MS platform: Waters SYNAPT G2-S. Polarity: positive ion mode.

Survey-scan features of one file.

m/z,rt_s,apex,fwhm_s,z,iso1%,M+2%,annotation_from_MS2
468.3873,525,2.9e4,16,-,-,-,
269.2082,525,2.5e4,16,-,-,-,
417.2601,525,1.6e4,12,-,-,-,
645.3301,525,4.0e3,72,-,-,-,
782.4441,525,3.0e3,16,-,-,-,
319.2244,525,2.2e3,48,-,-,-,
303.2311,530,1.5e5,18,-,-,-,
343.2234,530,3.0e4,30,-,-,-,
724.3996,530,2.9e4,18,-,-,-,
327.2310,530,1.7e4,21,-,-,-,
780.4250,530,1.3e4,18,1,38,-,
690.3927,530,7.2e3,30,1,42,-,
201.1637,530,6.1e3,30,-,-,-,
357.2023,530,6.1e3,16,-,-,-,
119.0856,530,5.6e3,21,-,-,-,
145.1012,530,5.2e3,51,-,-,-,
317.2081,530,4.7e3,34,-,-,-,
628.3457,530,3.7e3,26,-,-,-,
745.4065,530,3.1e3,30,-,-,-,
526.3109,530,2.7e3,30,-,-,-,
161.1322,530,2.6e3,35,-,-,-,
518.3191,534,1.2e5,13,1,28,-,
365.1348,534,5.5e4,14,-,-,-,
313.2730,534,3.4e4,18,-,-,-,
534.2927,534,1.6e4,13,-,-,-,
604.3568,534,1.1e4,18,-,-,-,
738.4140,534,1.1e4,18,-,-,-,
706.3867,534,7.5e3,23,-,-,-,
766.4426,534,7.1e3,18,-,-,-,
752.4316,534,6.3e3,14,-,-,-,
608.3530,534,5.9e3,21,-,-,-,
764.4296,534,4.7e3,30,1,46,-,
734.4189,534,4.0e3,25,-,-,-,
760.3941,534,3.6e3,13,-,-,-,
124.9644,534,3.2e3,72,-,-,-,
794.4432,534,2.8e3,21,-,-,-,
692.3711,534,2.7e3,21,-,-,-,
788.4266,534,2.5e3,48,-,-,-,
833.5805,534,2.3e3,48,-,-,-,
496.3375,539,8.2e5,13,1,24,4,LPC 16:0; C24H50NO7P [M+H]+
530.3194,539,3.5e4,34,-,-,-,
478.3271,539,2.6e4,23,1,28,-,
716.4072,539,1.8e4,18,-,-,-,
459.2460,539,1.5e4,18,-,-,-,
610.3308,539,6.7e3,18,-,-,-,
680.4099,539,6.6e3,18,-,-,-,
762.4155,539,5.6e3,30,-,-,-,
746.4190,539,3.1e3,56,-,-,-,
664.3767,539,2.3e3,25,-,-,-,
522.3533,542,2.0e6,14,1,26,4,C26H53NO7P+
480.3064,542,3.5e5,13,-,-,-,LPE 18:1; C23H46NO7P [M+H]+
544.3348,542,2.8e5,14,1,25,-,
636.3838,542,2.3e5,13,1,32,8,
339.2883,542,4.8e4,18,-,-,-,
658.3656,542,4.5e4,18,-,-,-,
504.3422,542,4.3e4,18,1,27,6,
485.2619,542,3.4e4,14,-,-,-,
594.3377,542,2.7e4,21,-,-,-,
104.1070,542,1.5e4,21,-,-,-,
652.3773,542,1.4e4,21,-,-,-,
632.3499,542,1.3e4,26,-,-,-,
301.2152,542,1.2e4,23,-,-,-,
706.4232,542,5.0e3,18,-,-,-,
688.3767,542,4.1e3,21,-,-,-,
728.4079,542,2.8e3,21,-,-,-,
778.4489,542,2.2e3,43,-,-,-,
722.3858,542,2.2e3,30,-,-,-,
662.3622,542,2.1e3,39,-,-,-,
285.2206,548,3.9e4,30,-,-,-,
618.3725,548,2.7e4,26,-,-,-,
622.3678,548,1.3e4,48,-,-,-,
672.3811,548,7.8e3,30,-,-,-,
748.4360,548,6.4e3,30,1,35,-,
678.3912,548,5.1e3,30,1,44,-,
802.4459,548,3.2e3,35,-,-,-,
770.4207,548,2.7e3,25,1,51,-,
580.3581,551,9.8e5,13,1,28,-,
602.3399,551,2.0e5,13,1,28,-,
538.3112,551,1.3e5,13,-,-,-,C25H49NO9P+
676.4146,551,1.1e5,21,1,35,-,
397.2932,551,4.6e4,18,-,-,-,
698.3967,551,3.3e4,13,-,-,-,
662.3986,551,2.7e4,21,1,37,21,
549.3719,551,2.1e4,21,-,-,-,
620.3512,551,2.0e4,18,-,-,-,
634.3675,551,1.6e4,18,1,34,-,
692.4081,551,1.4e4,35,1,38,-,
650.3986,551,7.6e3,39,1,41,-,
684.3808,551,7.3e3,21,-,-,-,
704.4088,551,6.7e3,26,1,37,-,
732.4395,551,4.3e3,42,1,65,-,
714.3914,551,3.6e3,25,-,-,-,
726.3923,551,2.9e3,21,-,-,-,
644.3501,551,2.9e3,39,-,-,-,
594.3735,555,5.6e5,13,-,-,-,
616.3553,555,1.3e5,16,1,29,-,C29H56NNaO9P+
606.3735,555,1.1e5,16,1,32,18,
648.3836,555,6.3e4,16,1,35,-,
552.3268,555,4.0e4,25,-,-,-,
628.3552,555,2.6e4,16,-,-,-,
